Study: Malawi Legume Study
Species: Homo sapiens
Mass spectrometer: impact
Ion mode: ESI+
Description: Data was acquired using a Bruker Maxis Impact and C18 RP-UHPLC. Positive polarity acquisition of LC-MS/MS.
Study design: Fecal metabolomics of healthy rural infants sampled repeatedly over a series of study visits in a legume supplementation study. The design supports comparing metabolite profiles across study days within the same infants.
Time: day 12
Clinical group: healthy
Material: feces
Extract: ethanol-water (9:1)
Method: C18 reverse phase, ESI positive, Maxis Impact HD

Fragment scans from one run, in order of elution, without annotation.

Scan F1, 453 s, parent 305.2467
305.2457  100
143.0727  10
167.1340  10
303.1846  9
111.1167  8
223.0693  8
245.1146  8
164.9311  7
161.0992  7
106.0091  6
289.1824  6

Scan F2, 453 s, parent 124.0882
124.0869  100
115.9611  4
84.0458  3

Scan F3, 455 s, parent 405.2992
405.2957  100
360.3231  11
303.2335  6
403.2758  6
361.3302  5
403.1331  5
398.3008  4
98.9795  4
123.0803  4
305.1717  3
322.2184  3
357.2241  3
403.1904  3
306.2805  2
170.0086  2
347.1326  2
82.9384  2
339.2071  2

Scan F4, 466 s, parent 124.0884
124.0869  100
115.9682  4
118.9737  3
107.0610  3

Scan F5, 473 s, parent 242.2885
242.2857  100
184.8880  16
120.0553  7
158.1071  7
193.0029  7
188.1182  6

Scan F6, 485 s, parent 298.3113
298.3135  100
135.1185  11
97.0982  6
184.8869  6
90.9719  6
166.0893  6
202.9056  5
250.1127  5
173.9132  5
253.8702  5
296.2847  5
161.9870  4
235.8868  4

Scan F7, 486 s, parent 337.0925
298.3109  100
319.2280  16
277.1312  14
257.2750  13
263.2829  12
190.0470  12
300.8035  12
82.9485  10
101.0585  8
335.1436  8

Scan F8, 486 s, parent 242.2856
242.2869  100
85.1007  12
123.1178  10
159.1216  6
192.9364  6
181.1504  6

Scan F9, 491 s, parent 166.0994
124.0859  100
166.0993  74
125.0870  10
83.0592  10
125.0760  9
125.1076  6
123.0953  5

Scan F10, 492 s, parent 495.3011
495.2992  100
284.8197  8
121.0115  5
184.0715  5
80.9486  4
226.9514  4
335.2038  4
426.4095  4
279.2332  4
453.1100  4
231.9052  4
493.4919  4
335.1637  4
221.9840  3
446.7923  3
153.0009  3
167.9912  3
269.0853  3
184.8866  3
225.0748  3
449.9277  3
475.3213  3
244.9152  3
322.3478  3
351.8824  3
293.1487  2
488.0640  2
493.3002  2

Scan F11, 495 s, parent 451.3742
436.4154  100
451.3753  65
270.3173  52
437.4176  40
184.1345  33
268.2983  33
408.4233  28
138.1290  17
85.1021  17
166.1247  14
449.3864  11
290.0980  10
185.1318  9
436.2739  9
167.1242  9
346.7846  8
311.2942  8
437.9338  8
139.1110  8
245.1961  8
183.0502  7
187.0916  7
166.1054  7
282.8139  6
409.4026  6
246.1109  6
431.9998  6
440.0856  6

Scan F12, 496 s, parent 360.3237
360.3208  100
80.9460  11
184.8887  9
149.0285  9
162.9954  8
162.9053  7
185.8877  7
242.8512  7
150.0577  7
232.0476  7
254.9081  7
342.8144  6
163.0794  6
264.8595  6
140.0701  5
343.8181  5

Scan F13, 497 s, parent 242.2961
184.8881  100
107.9672  70
210.8816  60
203.0933  52
114.9832  42
200.0836  40

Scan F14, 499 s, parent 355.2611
301.2109  100
146.0503  90
242.8375  90
209.1514  87
146.1130  83
119.0827  77
230.1424  77
259.1646  73
216.9171  70
159.1146  67
338.3436  67
145.1043  63
250.1303  60
314.1982  60
352.6646  57
185.1259  53
227.1802  53
290.8447  53

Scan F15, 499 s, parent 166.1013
124.0867  100
166.0974  93
148.0872  10
125.0734  10
123.1008  8
107.0579  7
141.0678  7
108.0314  6
120.0789  6
97.0743  5
160.0525  5

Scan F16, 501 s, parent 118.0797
76.9316  100
105.9412  74
94.9428  72
95.9442  44

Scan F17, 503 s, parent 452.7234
436.4131  100
184.1342  25
270.3148  20
184.8903  16
437.4104  15
158.9645  13
284.8163  13
170.0424  12
139.1139  11
145.0694  11
138.1301  10
252.9700  10
417.0901  10
217.0820  10
289.1411  10
288.9389  9
322.8206  9
335.2580  9
409.3322  8
185.1361  8
335.2201  8
450.2472  8
264.2646  7
408.4158  7
384.7504  7
216.9350  6
303.8385  6
362.7891  6

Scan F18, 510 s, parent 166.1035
124.0853  100
125.0923  23
84.0442  11
150.0911  9
125.0620  8
109.0407  7
148.0847  7
149.0823  5

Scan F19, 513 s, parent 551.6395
551.6350  100
298.3497  26
299.3499  8
197.1173  7
81.0329  6
175.1385  6
282.2551  6
169.1583  5
280.2585  5
337.0994  5
296.3225  5
282.3112  5
479.5844  5
184.8856  5
423.2103  5
384.7039  4
549.3465  4
101.0957  4
216.9197  4
534.5012  4
387.7085  4
162.9786  4
203.0366  4
267.8693  4
255.1625  4
311.1901  4
365.1587  4
265.1699  4

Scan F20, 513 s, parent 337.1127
205.8733  100
296.3261  97
184.8759  81
138.9275  78
107.0875  72
139.1122  72
206.8805  69
127.0754  63
335.2108  59
169.0421  56
317.1064  56
125.0994  53
168.1581  50

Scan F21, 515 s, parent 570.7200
570.7242  100
568.5637  11
215.1402  8
244.1667  7
300.2859  5
568.0566  5
211.0503  4
264.2675  4
467.3034  4
123.0780  4
484.8871  4
256.2611  4
532.1755  4
563.3723  4
175.1318  3
265.2578  3
117.0909  3
272.0473  3
277.1087  3
287.2317  3
336.9191  3
379.7941  3
424.7317  3
202.0335  3
371.1684  3
436.8407  3

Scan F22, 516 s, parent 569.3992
244.1655  100
567.3519  96
215.1463  92
324.2533  75
109.0672  73
117.0904  67
312.3198  67
141.0785  65
487.7866  65
228.9771  62
325.1578  62
474.7507  62
566.5511  60
170.0934  58
226.9404  58
99.0392  56
427.7571  56
124.9989  54
390.2522  54
567.5720  54
87.9777  52
87.0441  50
239.0866  50
524.9667  50
283.2875  48
302.8295  46
342.2256  46
430.2879  46

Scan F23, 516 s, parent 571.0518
571.0553  100
186.1261  6
247.8322  6
568.5740  5
81.0696  4
117.0915  4
80.9493  4
342.2130  3
116.0590  3
163.0686  3
81.0303  3
568.8395  3
264.2689  3
481.1052  3
567.3682  3
282.8089  3
327.1964  3
266.9117  3
300.2861  3
317.8738  2
332.9287  2
526.6161  2
286.8557  2

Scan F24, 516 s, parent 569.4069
175.1324  100
566.3621  91
324.8076  87
446.7127  79
560.0652  74
81.0285  64
228.1296  62
564.7852  60
252.2698  58
126.0554  57
467.3199  57
130.0871  55
207.2125  55
227.8787  55
233.1764  55
384.3282  55
447.2973  55
171.1159  53
429.2770  53
82.9455  51
184.8886  51
257.1644  49
282.2803  49

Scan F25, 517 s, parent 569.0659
186.1250  100
273.1830  86
389.2552  61
352.8026  60
554.6523  57
400.7223  56
184.8869  53
114.0982  49
310.3277  48
311.3196  44
331.2111  44
81.0291  43
342.2210  43
382.7773  42
82.0329  40
433.9582  40
117.0906  39
351.7302  36
523.5182  36
215.1458  35
251.1747  35
447.2861  35
566.2877  35
283.2858  34
371.2380  34
519.9195  32
550.5283  32

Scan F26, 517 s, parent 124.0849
124.0866  100
83.0595  3
86.8743  1
102.9598  1
116.9689  1

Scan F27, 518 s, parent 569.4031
184.8914  100
117.0892  60
429.2873  48
233.1666  39
567.5074  38
81.0292  37
352.7963  36
123.0774  32
282.2776  32
284.7369  32
339.3081  32
384.8245  32
405.2285  32
565.3111  32
200.9517  31
216.1008  31
300.3126  30
300.2685  28
301.8145  27
566.5654  27
165.0546  26
200.1198  26
396.2498  26
504.0666  26
136.0069  25
312.3250  25
208.9075  24
223.1169  24

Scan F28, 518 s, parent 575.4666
575.4639  100
573.4885  34
295.2209  22
572.3894  21
572.0501  18
123.0420  12
573.3656  12
149.1323  11
426.8705  9
536.9605  9
252.8743  8
571.7161  8
186.1352  8
211.0997  7
284.8172  7
441.3029  7
120.9680  7
175.1339  7
269.0331  7
317.8836  7
152.0087  6
121.0997  6
184.8847  6
263.9560  6
310.3052  6
81.0325  6
266.8337  6
324.7975  6

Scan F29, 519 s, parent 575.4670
575.4615  100
571.7293  18
573.4171  15
573.3215  8
192.0083  7
573.3584  7
117.0964  7
282.8954  7
414.7894  6
321.2339  6
345.7262  6
497.2877  6
572.0542  6
256.0650  5
304.8699  5
572.6344  5
532.5338  5
236.2408  5
277.2235  5
406.8290  5
573.4971  5
261.0630  5
338.9287  5
364.9967  5
571.0516  5
572.7029  5
265.3004  5
377.2077  5

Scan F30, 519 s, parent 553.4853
550.6302  100
551.6339  58
298.3470  7
175.1347  5
281.2428  5
147.1167  5
263.2379  5
179.1810  5

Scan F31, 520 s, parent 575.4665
575.4648  100
321.2396  16
572.0514  11
573.4573  10
573.4955  9
200.9488  8
572.3927  8
573.3527  7
309.1207  5
118.1014  5
556.8856  5
177.1294  5
207.1734  4
272.0876  4
537.3627  4
344.7956  4
571.9802  4
233.1756  4
345.7643  4
436.2521  4
560.5126  4
342.7798  4
497.2065  4
295.2338  3
319.9223  3
571.3811  3
252.8107  3
169.0353  3

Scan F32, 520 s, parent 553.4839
550.6301  100
551.6334  57
298.3468  11
281.2496  7
263.2318  7
117.0854  6
190.9035  5
342.7722  5
184.8922  5
245.2282  5
125.1319  4
551.7059  4

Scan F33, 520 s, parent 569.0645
524.4906  100
310.3079  99
186.1262  90
331.2225  90
523.4905  90
157.1012  77
311.3143  72
566.5062  69
282.2776  60
338.3132  56
117.0899  54
565.5651  54
352.8023  53
383.3236  51
87.0427  47
466.8077  47
341.3198  46
264.2711  45
279.2935  42
282.1870  40
283.2807  40
553.3822  40
302.2017  38
302.7062  38
244.1677  37
285.8267  37
200.1179  36
226.8655  36

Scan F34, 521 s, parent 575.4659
575.4680  100
573.4964  30
572.0537  17
573.3782  13
321.2438  11
573.4340  11
573.3447  11
572.4047  11
322.2486  7
505.4308  7
428.3965  7
380.8436  6
550.6765  6
290.1588  6
277.2267  6
298.3430  5
493.3341  5
176.9864  5
416.7842  5
507.7637  5
295.2249  4
405.1411  4
504.4418  4
167.1169  4
184.8861  4
411.0350  4
413.0256  4
572.4462  4

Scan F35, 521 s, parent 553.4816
550.6292  100
551.6350  70
298.3477  8
551.5174  7
184.8893  6
263.2405  5
282.2837  4

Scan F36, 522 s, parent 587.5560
359.3080  100
360.2899  74
264.2589  69
585.4783  67
495.4559  61
136.0751  47
583.8917  44
352.8898  43
299.1490  41
354.2325  41
545.4655  41
177.1197  40
585.3048  40
299.0527  39
107.0465  37
352.8061  37
494.7589  37
337.1065  34
358.7415  34
501.3492  34
584.3505  34
584.7105  34
245.8545  33
273.1584  33
499.7692  33
549.4978  33
253.1271  31
350.8187  31

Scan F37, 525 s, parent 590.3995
587.5515  100
590.4006  60
588.5477  49
236.2413  12
576.5671  10
264.2705  9
587.4791  8
588.4786  8
588.8961  8
588.3920  7
184.8876  6
175.1377  5
215.1484  5
576.5158  5
117.0948  4
284.8310  4
305.8741  4
583.0792  4

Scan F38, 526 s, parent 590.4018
590.4025  100
587.5479  74
588.5530  52
587.4830  11
576.5718  9
588.4816  8
175.1328  6
236.2369  5
244.1663  5
264.2653  5
247.8325  4
117.0930  3
588.4220  3
81.0319  3
325.2179  3
549.5052  3

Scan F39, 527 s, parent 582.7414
263.2386  100
117.0901  99
264.2365  81
186.1219  66
81.0293  55
245.2242  51
302.2134  46
83.0873  40
281.2453  39
175.1353  38
561.4926  38
97.0992  38
271.1545  37
199.1709  35
187.1333  33
228.8150  32
146.1845  31
284.8100  31
580.4822  29
99.0876  28
250.8570  28
408.7639  27
566.5634  27
165.1634  26
248.8598  26
163.1411  25
389.7757  25
267.8368  24

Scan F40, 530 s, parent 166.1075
124.0877  100
148.0845  7
121.9734  5
126.0721  5
125.0688  5
120.0842  5

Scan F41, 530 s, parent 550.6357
550.6277  100
298.3483  11
548.3674  3
544.6898  3
547.4977  3
83.0618  3
267.0995  2
488.2745  2
245.2382  2
545.1943  2
397.4041  2
223.0958  2
535.4208  2
343.0212  2
415.1417  2
548.5521  2
548.6171  2
344.7587  2
159.0807  2
252.2760  2
296.3377  2
313.2354  2
338.8498  2
421.3488  2
427.7886  2
475.4298  2
498.0672  2
90.9741  2

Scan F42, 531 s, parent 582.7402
117.0921  100
215.1389  55
99.0807  31
81.0293  31
566.4890  31
157.1025  30
580.3752  26
281.2508  26
273.1810  25
299.1502  24
331.2387  23
233.1912  21
82.9456  19
582.7430  19
302.7083  19
209.1376  18
411.2733  18
535.5111  18
263.2391  17
285.2309  17
389.2515  17
408.3002  17
190.8988  17
236.2454  17
380.2398  17
579.6567  17
101.0956  16
185.8872  16

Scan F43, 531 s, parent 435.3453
435.3451  100
184.8889  22
433.2084  13
173.0214  11
155.0665  9
334.3063  9
433.2915  9
233.0095  8
193.1942  7
191.0439  7
127.1478  7
210.0871  7
184.1303  6
284.7389  6
321.8652  6
152.0045  5
421.3618  5

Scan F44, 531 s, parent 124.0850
124.0871  100
115.9687  1
84.0813  1
82.9674  1
83.0591  1
116.9725  1

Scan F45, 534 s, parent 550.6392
298.3463  100
296.3252  28
166.0374  24
299.3534  23
216.9240  22
172.0450  19
271.1259  18
548.0077  18
203.1280  17
255.2350  17
90.9803  16
298.2907  16
405.3876  16
463.2268  16
528.5289  16
534.4872  16
107.9652  16
139.1119  16
184.8926  15
247.9399  15
404.2764  15
535.5458  15
548.3506  15
242.8453  14
345.2061  14
548.1177  14
548.4856  14
296.2527  14

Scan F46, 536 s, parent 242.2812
143.9713  100
107.0526  68
107.9638  68
210.8918  66
85.1002  63
90.9768  61

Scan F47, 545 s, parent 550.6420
298.3456  100
534.4817  31
548.4205  25
262.2518  25
548.6086  22
216.9210  17
299.3594  12
250.2605  12
535.9209  11
218.9238  10
548.4880  10
117.0316  10
280.2259  9
138.0228  9
151.0067  9
251.2554  8
342.7851  8
506.5642  8
213.1086  8
383.0029  8
505.4777  8
445.8215  8
548.3032  8
187.1490  8
234.2338  8
295.1519  8
337.0996  8
446.7174  8

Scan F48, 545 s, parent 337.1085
337.1049  100
169.0332  10
311.7756  5
170.0323  5
165.0183  4
97.1022  4
209.1859  4
98.1070  4
140.1266  4
95.0845  4
299.1609  3
133.1001  3
277.1340  3
335.1533  3
194.0893  3
184.8878  3
269.8665  3
320.9948  3
335.2262  3
163.0255  3
334.9887  2

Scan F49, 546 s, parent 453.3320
453.3322  100
187.0365  57
436.4190  33
285.8227  16
216.9263  13
188.0373  12
434.8041  11
284.8085  11
271.3215  9
437.3843  9
282.8247  9
302.8221  8
358.8728  8
450.3749  8
226.9544  7
320.8762  7
184.8950  7
140.0647  6
451.2612  6
284.9169  6
427.2696  6
451.3583  6
292.1298  5
206.0466  5
386.9883  5
187.1875  4

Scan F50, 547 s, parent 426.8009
165.0894  100
90.9748  97
163.1140  38
177.0874  36
205.1220  36
191.1070  30
261.1904  29
179.1074  23
187.1092  23
302.8219  21
290.9034  20
370.9615  20
243.2885  19
127.0189  18
226.9533  18
317.2368  18
138.1259  18
164.1135  18
135.0774  17
173.0938  17
385.0783  16
201.1260  16
146.1055  15
219.1376  15
259.8938  15
143.0722  15
257.0651  15
425.2169  15

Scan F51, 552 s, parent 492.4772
264.2692  100
492.4723  51
236.2386  50
265.2709  28
190.9058  11
109.1039  11
252.2637  10
253.2868  10
282.2843  9
489.3365  8
90.9753  8
184.8953  8
282.8209  7
320.9045  6
82.0538  6
159.9509  6
93.0713  6
230.2445  5
172.1729  5
206.8964  5
354.8807  5
474.4704  5
488.6628  5
422.0391  5
411.7601  5
424.3696  5
490.4567  5
232.9356  4
